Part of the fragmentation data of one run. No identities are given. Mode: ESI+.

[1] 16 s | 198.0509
198.050	100;
189.038	7;
186.051	7;
169.051	11;
154.131	8;
151.046	13;
149.027	10;
146.020	8;
130.014	9;
128.019	14

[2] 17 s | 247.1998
247.199	25;
228.049	12;
228.018	5;
175.039	5;
174.038	25;
144.104	6;
128.035	6;
105.107	6;
104.106	100;
104.012	5

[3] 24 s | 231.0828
231.082	100;
229.156	10;
229.087	7;
220.059	10;
214.054	7;
186.003	7;
184.110	18;
146.971	7;
142.038	7;
113.026	7

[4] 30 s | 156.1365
156.137	100;
142.981	17;
140.016	7;
133.974	17;
131.999	9;
128.977	9;
125.001	25;
116.977	8;
113.058	7;
85.027	10

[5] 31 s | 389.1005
389.098	100;
349.136	13;
322.077	17;
313.061	17;
306.971	12;
207.013	13;
177.057	26;
169.054	12;
150.034	12;
85.023	16

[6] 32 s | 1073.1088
153.108	11;
152.106	100;
121.063	21

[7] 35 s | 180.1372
180.138	100;
171.039	6;
161.130	4;
155.974	3;
146.954	4;
132.963	3;
122.071	12;
121.062	42;
114.988	3;
96.975	4

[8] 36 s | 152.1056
152.108	100;
133.006	7;
121.155	6;
121.061	68;
120.910	6

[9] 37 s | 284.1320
267.111	21;
203.019	14;
180.085	24;
163.058	76;
152.053	30;
145.048	100;
127.039	20;
105.052	17;
97.028	28;
85.027	58

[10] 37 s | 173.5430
172.039	5;
171.040	100;
163.009	5;
162.034	31;
162.012	4;
156.955	4;
154.962	5;
137.027	8;
128.020	10;
97.025	5

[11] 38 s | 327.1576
327.155	100;
311.005	14;
271.093	17;
269.087	13;
217.025	14;
181.040	15;
175.073	24;
159.042	18;
132.824	16;
131.074	12

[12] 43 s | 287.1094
287.107	100;
262.943	13;
244.933	28;
227.956	11;
219.008	13;
189.047	16;
158.055	11;
126.053	11;
124.036	11;
115.114	12

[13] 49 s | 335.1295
335.131	100;
333.115	30;
246.976	6;
232.107	5;
216.030	6;
201.120	6;
172.092	11;
168.040	6;
144.105	6;
116.070	5

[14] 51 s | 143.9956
143.995	85;
138.990	26;
125.983	99;
121.961	23;
117.980	41;
114.959	28;
86.056	38;
84.958	100

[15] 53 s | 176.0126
161.076	40;
160.986	52;
158.002	100;
157.975	52;
156.958	36;
145.023	44;
138.945	24;
130.975	42;
124.999	42;
106.989	66

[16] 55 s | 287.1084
287.108	100;
264.911	12;
262.943	16;
246.930	10;
243.097	21;
229.082	29;
156.062	17;
123.027	14;
122.099	10;
107.048	13

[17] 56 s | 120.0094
120.009	100;
115.003	11;
96.992	23;
79.984	8;
78.982	16

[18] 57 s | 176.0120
171.984	59;
166.092	67;
162.916	49;
162.010	55;
157.998	100;
156.964	47;
134.940	92;
126.004	63;
122.946	51;
84.961	53

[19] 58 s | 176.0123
176.011	74;
166.022	70;
158.143	100;
158.003	70;
152.994	100;
133.974	93;
125.000	96;
106.992	89;
106.023	74;
97.005	74

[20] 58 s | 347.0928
347.095	100;
316.062	12;
303.105	17;
299.115	10;
297.045	9;
265.896	10;
262.032	10;
151.036	15;
121.025	23;
102.052	11

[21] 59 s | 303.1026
303.102	100;
301.124	57;
288.062	5;
282.050	4;
259.092	12;
256.069	6;
251.060	5;
214.118	4;
203.025	4;
171.078	4

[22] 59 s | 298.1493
296.132	13;
277.976	15;
219.016	17;
195.175	13;
140.988	12;
129.101	12;
119.070	100;
101.055	54;
99.080	20;
81.072	20

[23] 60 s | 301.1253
301.126	100;
299.070	4;
281.093	6;
259.094	10;
257.078	4;
250.072	4;
241.953	4;
229.053	4;
121.081	4;
120.069	4

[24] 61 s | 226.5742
225.067	100;
206.062	50;
204.966	63;
194.999	52;
189.067	63;
185.968	61;
181.949	65;
170.068	54;
167.075	48;
97.089	54

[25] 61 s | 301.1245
301.122	100;
247.034	9;
177.052	9;
175.033	9;
173.112	9;
168.057	9;
161.039	10;
158.985	9;
134.994	9;
128.956	9

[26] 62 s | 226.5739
214.054	78;
213.049	57;
211.074	56;
208.066	47;
191.040	60;
187.037	49;
175.036	54;
173.084	53;
131.045	100;
129.055	84

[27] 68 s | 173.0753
173.072	19;
150.072	43;
150.032	9;
150.011	38;
141.065	10;
132.001	13;
127.105	9;
127.069	100;
119.015	7;
109.064	9

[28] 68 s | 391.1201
391.120	75;
389.182	15;
362.028	15;
348.136	15;
347.128	34;
321.069	12;
305.116	22;
215.020	16;
151.038	18;
127.038	100

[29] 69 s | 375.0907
375.086	85;
373.110	29;
359.039	31;
337.050	35;
331.042	24;
285.030	16;
128.044	17;
127.037	79;
106.033	21;
105.032	100

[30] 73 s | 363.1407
363.143	86;
361.109	67;
304.091	70;
279.123	18;
278.112	100;
260.102	17;
185.042	10;
165.085	11;
151.040	27;
86.033	39

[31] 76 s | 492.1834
492.182	100;
489.187	18;
407.154	50;
358.086	14;
313.084	13;
287.082	13;
286.078	42;
278.109	21;
260.100	39;
258.084	14

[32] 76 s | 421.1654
421.164	100;
419.174	15;
419.140	11;
414.148	7;
411.152	9;
375.133	8;
375.071	8;
240.065	7;
209.111	7;
141.053	9

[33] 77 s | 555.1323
555.131	34;
553.208	3;
393.081	5;
206.095	9;
205.096	100;
189.073	11;
188.069	90;
159.091	5;
158.080	5;
146.058	25

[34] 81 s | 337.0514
337.053	100;
231.049	3;
176.073	4;
159.101	3;
158.092	4;
157.083	6;
147.029	3;
145.046	7;
127.037	3;
109.027	3

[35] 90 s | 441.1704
441.177	100;
439.156	30;
390.027	23;
353.012	25;
317.060	24;
202.105	33;
177.051	29;
158.998	24;
145.049	35;
85.029	23

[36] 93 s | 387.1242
387.125	82;
385.155	8;
369.141	6;
343.136	17;
301.112	6;
177.053	100;
145.026	8;
127.033	7;
117.031	8;
105.038	5

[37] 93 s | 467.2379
467.238	100;
465.224	7;
465.168	6;
357.072	6;
269.034	6;
191.115	5;
177.052	5;
163.036	10;
160.075	12;
145.048	6

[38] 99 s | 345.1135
343.096	73;
311.070	63;
293.041	60;
285.055	62;
247.814	58;
177.053	77;
165.092	68;
163.073	70;
145.030	83;
105.028	100

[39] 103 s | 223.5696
221.073	24;
212.061	100;
203.057	25;
202.066	22;
198.063	22;
191.019	17;
189.010	26;
178.047	71;
169.046	50;
160.038	28

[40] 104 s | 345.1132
345.113	100;
343.173	4;
301.127	10;
253.029	4;
233.069	6;
221.048	4;
181.108	5;
181.049	8;
165.123	5;
163.112	4

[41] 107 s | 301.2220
301.223	100;
267.032	3;
261.030	3;
243.080	3;
238.073	3;
237.286	4;
214.141	12;
203.148	7;
157.056	3;
97.026	3

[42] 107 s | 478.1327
478.128	16;
475.171	9;
317.083	19;
316.079	100;
311.142	5;
301.058	42;
300.049	5;
273.061	7;
149.096	6;
127.039	7

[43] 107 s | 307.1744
289.074	10;
251.079	9;
234.044	9;
218.073	13;
177.050	100;
163.058	12;
146.029	9;
145.025	27;
127.035	9;
125.099	13

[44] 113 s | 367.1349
367.131	100;
365.139	15;
365.083	14;
305.129	13;
274.080	10;
263.122	34;
207.063	20;
175.035	12;
172.036	14;
151.039	10

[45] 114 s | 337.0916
337.095	100;
324.105	9;
289.104	9;
261.039	14;
231.051	11;
203.049	11;
177.052	17;
169.862	8;
163.043	9;
99.041	10

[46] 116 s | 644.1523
642.243	34;
641.259	37;
629.150	100;
611.135	32;
597.272	73;
527.111	31;
509.099	38;
491.092	46;
481.091	39;
177.053	55

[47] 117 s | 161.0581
161.058	100;
141.951	6;
127.113	4;
117.053	9

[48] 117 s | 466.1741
466.172	100;
422.178	13;
380.167	15;
218.116	18;
207.066	11;
200.107	27;
197.113	16;
186.091	11;
174.088	12;
169.124	30

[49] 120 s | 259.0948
259.093	100;
252.948	6;
244.070	5;
243.065	6;
229.041	7;
227.067	13;
205.048	12;
202.084	6;
196.034	4;
123.007	4

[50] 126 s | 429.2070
429.208	100;
427.197	38;
427.154	10;
385.180	6;
324.108	4;
311.145	4;
301.064	5;
287.109	10;
277.106	5;
166.034	5

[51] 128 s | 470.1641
470.167	18;
468.211	9;
385.150	8;
255.079	8;
223.177	8;
223.111	15;
222.111	100;
177.055	34;
127.038	10;
105.016	8

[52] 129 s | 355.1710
355.171	100;
353.075	14;
337.093	13;
317.052	11;
289.144	13;
229.093	11;
215.047	11;
205.063	10;
182.963	10;
91.052	21

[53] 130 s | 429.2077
429.209	100;
427.196	19;
427.164	14;
245.182	11;
245.114	9;
191.081	9;
186.088	11;
183.107	10;
166.085	16;
91.053	12

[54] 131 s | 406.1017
406.102	100;
395.064	12;
378.061	6;
377.052	14;
334.083	6;
333.077	12;
303.086	14;
261.049	7;
177.053	6;
85.028	17

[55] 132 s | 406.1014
406.101	100;
377.056	27;
341.030	11;
303.083	16;
269.030	12;
261.051	19;
252.047	15;
219.017	11;
177.056	11;
85.027	36

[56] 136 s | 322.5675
320.063	100;
314.079	14;
313.070	14;
311.061	31;
254.045	8;
245.038	14;
240.033	10;
218.965	9;
189.008	8;
75.049	10

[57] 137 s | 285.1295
285.129	100;
264.098	32;
263.138	24;
261.094	14;
254.067	18;
223.052	15;
163.081	15;
145.028	13;
121.065	15;
121.029	14

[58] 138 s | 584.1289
581.151	43;
565.155	87;
537.150	41;
455.092	68;
451.109	50;
405.046	60;
397.084	70;
387.041	54;
353.102	65;
313.067	100

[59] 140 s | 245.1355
245.137	100;
215.065	16;
203.029	11;
192.065	10;
169.082	19;
135.046	15;
129.054	19;
111.044	34;
101.059	21;
81.034	13

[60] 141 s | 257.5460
252.941	71;
245.034	76;
229.044	92;
225.081	100;
216.932	65;
215.092	65;
205.054	69;
177.042	77;
167.028	68;
93.071	71

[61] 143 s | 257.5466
254.046	43;
243.108	38;
239.094	46;
229.051	100;
227.068	58;
217.082	44;
213.051	66;
200.025	54;
177.054	42;
145.099	48

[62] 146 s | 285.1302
285.128	100;
273.054	8;
264.061	6;
221.153	6;
218.056	7;
201.069	9;
199.037	6;
175.043	14;
86.093	6;
81.032	7

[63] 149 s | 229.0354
214.057	91;
213.048	100;
205.958	39;
202.985	46;
201.085	44;
201.054	38;
187.035	66;
180.118	38;
176.039	39;
175.033	53

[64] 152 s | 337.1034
337.101	100;
327.118	15;
326.056	11;
316.133	9;
302.085	10;
295.117	10;
293.893	12;
261.032	11;
237.061	11;
187.020	11

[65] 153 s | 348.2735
348.274	100;
330.263	11;
328.086	10;
319.093	10;
312.254	13;
300.122	7;
273.079	10;
254.084	8;
241.120	7;
173.025	8

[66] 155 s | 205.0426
205.044	100;
183.051	8;
179.042	6;
177.008	13;
175.042	6;
171.047	21;
119.048	5;
106.069	7;
105.066	8;
103.047	5

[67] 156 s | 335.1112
297.047	73;
294.916	63;
259.091	77;
254.080	73;
195.026	73;
150.060	69;
149.023	67;
133.064	69;
123.080	100;
109.065	63

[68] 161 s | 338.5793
318.067	26;
271.060	100;
237.021	24;
219.014	13;
217.033	15;
163.036	14;
161.009	16;
156.956	11;
153.017	14;
124.991	13

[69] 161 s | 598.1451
598.145	14;
580.169	8;
579.170	6;
433.111	13;
363.035	22;
345.025	14;
331.110	5;
327.019	5;
272.063	15;
271.059	100

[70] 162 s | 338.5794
327.069	42;
320.072	29;
318.058	70;
305.062	29;
302.143	29;
287.079	44;
278.904	35;
271.058	100;
219.028	38;
177.016	28

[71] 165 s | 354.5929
343.087	85;
334.083	100;
325.070	49;
303.083	57;
301.066	33;
261.047	32;
177.051	41;
153.015	27;
138.073	17;
85.028	18

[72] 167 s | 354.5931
343.089	59;
334.081	30;
325.081	46;
303.082	100;
237.026	22;
219.015	27;
177.055	31;
153.017	35;
124.988	20;
85.024	18

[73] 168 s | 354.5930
343.082	86;
334.083	46;
325.073	80;
304.096	18;
303.086	100;
301.074	37;
253.051	17;
177.053	30;
153.018	34;
142.999	19

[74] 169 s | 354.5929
343.076	100;
342.074	20;
334.080	43;
325.074	49;
303.084	49;
301.074	36;
237.026	21;
203.023	20;
177.056	30;
153.016	21

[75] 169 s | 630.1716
630.172	50;
476.114	27;
465.140	15;
449.149	16;
377.052	19;
304.085	21;
303.084	100;
302.071	18;
301.067	60;
153.018	16

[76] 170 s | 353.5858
351.675	18;
333.068	52;
302.068	21;
301.067	100;
286.045	22;
237.027	20;
227.112	16;
201.010	16;
157.016	14;
126.000	16

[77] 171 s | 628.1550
628.153	55;
609.185	24;
463.118	23;
393.047	34;
375.040	22;
359.280	19;
341.266	16;
303.086	15;
302.073	22;
301.070	100

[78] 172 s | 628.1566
359.280	53;
341.264	61;
323.259	40;
317.064	24;
306.250	20;
305.246	100;
303.078	21;
301.070	41;
153.126	25;
139.111	21

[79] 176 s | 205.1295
181.068	33;
175.036	43;
174.985	42;
163.076	23;
158.058	57;
147.040	100;
135.114	20;
97.027	21;
94.035	39;
79.055	31

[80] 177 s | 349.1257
349.125	100;
347.078	19;
328.128	11;
273.023	8;
261.071	9;
259.103	9;
245.118	13;
224.064	7;
190.123	9;
81.081	8

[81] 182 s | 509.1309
509.133	100;
494.175	41;
489.326	10;
377.054	24;
208.064	10;
207.062	64;
175.038	40;
165.091	14;
129.051	13;
85.027	12

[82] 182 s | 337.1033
337.100	100;
335.126	14;
329.108	10;
328.158	16;
326.132	13;
261.067	14;
247.126	16;
246.116	34;
217.037	9;
168.060	18

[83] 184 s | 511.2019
511.206	6;
509.129	17;
495.180	21;
494.174	100;
452.175	6;
451.165	12;
307.128	11;
216.074	7;
207.066	12;
191.079	15

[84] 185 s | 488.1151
488.117	100;
445.128	8;
444.128	28;
402.112	14;
289.053	9;
240.062	9;
207.063	8;
200.079	7;
177.048	8;
162.052	6

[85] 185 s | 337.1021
337.106	100;
335.153	7;
331.934	8;
327.146	7;
304.964	7;
268.153	7;
243.109	7;
177.057	12;
161.137	10;
110.972	8

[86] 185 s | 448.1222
271.100	12;
260.073	18;
201.071	15;
200.068	86;
157.063	100;
146.066	10;
145.065	27;
129.067	16;
128.065	11;
120.039	14

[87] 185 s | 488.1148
488.115	100;
486.212	10;
444.124	24;
402.119	8;
354.172	8;
289.058	11;
177.053	12;
165.091	12;
133.100	11;
93.069	9

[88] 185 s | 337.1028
337.106	100;
330.099	7;
328.149	10;
304.003	7;
247.126	7;
235.034	7;
216.038	6;
204.059	7;
196.092	7;
185.129	6

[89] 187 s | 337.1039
337.103	100;
335.120	17;
327.141	13;
326.136	11;
321.243	12;
257.082	13;
246.125	11;
173.107	11;
166.091	10;
83.046	10

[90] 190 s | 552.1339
552.137	58;
305.081	16;
304.080	100;
289.055	20;
274.033	10;
272.051	12;
271.048	22;
243.053	10;
207.064	10;
177.051	13

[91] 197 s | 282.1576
282.157	100;
245.118	11;
221.128	15;
210.112	11;
201.130	13;
198.077	11;
192.125	14;
154.890	11;
145.043	11;
131.052	11

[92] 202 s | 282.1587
282.156	70;
274.156	24;
273.154	100;
272.146	23;
255.141	21;
220.109	15;
219.027	16;
203.062	14;
186.137	14;
177.003	27

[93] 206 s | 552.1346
552.133	100;
550.194	28;
550.114	21;
549.123	47;
304.082	25;
302.068	18;
301.069	28;
177.053	17;
127.039	31;
121.099	19

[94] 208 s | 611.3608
343.285	18;
327.288	46;
325.274	47;
308.271	25;
307.260	100;
303.091	28;
291.268	25;
289.250	64;
165.125	25;
123.116	30

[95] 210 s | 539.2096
539.209	100;
536.179	4;
498.495	7;
454.176	10;
453.171	59;
435.162	5;
271.134	5;
167.026	5;
137.060	5;
121.028	4

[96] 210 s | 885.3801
885.376	100;
882.837	7;
421.134	8;
385.175	8;
330.143	20;
259.075	13;
207.065	9;
157.094	11;
146.058	10;
136.078	7

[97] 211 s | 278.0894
269.086	47;
265.102	21;
235.075	38;
234.954	23;
227.989	23;
226.066	100;
221.030	31;
219.008	20;
198.956	25;
189.119	24

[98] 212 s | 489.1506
489.148	27;
487.221	11;
480.150	36;
395.061	10;
335.092	8;
242.080	100;
162.052	11;
137.060	8;
93.068	8;
85.020	10

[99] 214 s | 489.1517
489.148	81;
480.150	63;
404.105	27;
242.076	100;
225.130	21;
197.084	22;
178.058	22;
177.052	72;
165.092	75;
137.057	32

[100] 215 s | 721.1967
721.199	3;
718.251	3;
717.364	4;
704.337	3;
208.067	15;
207.064	100;
175.038	25;
147.044	4;
121.062	3;
119.047	6

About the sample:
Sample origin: Citrus sinensis
Instrument: maXis 4G
Preparation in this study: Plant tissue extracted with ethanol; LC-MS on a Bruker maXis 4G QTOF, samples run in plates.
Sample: hlb disease rating: 5; strain: Valencia; genotype: rootstock: Swingle; material: Roots
Project: UCR citrus Valencia Citron 2D leaf mapping
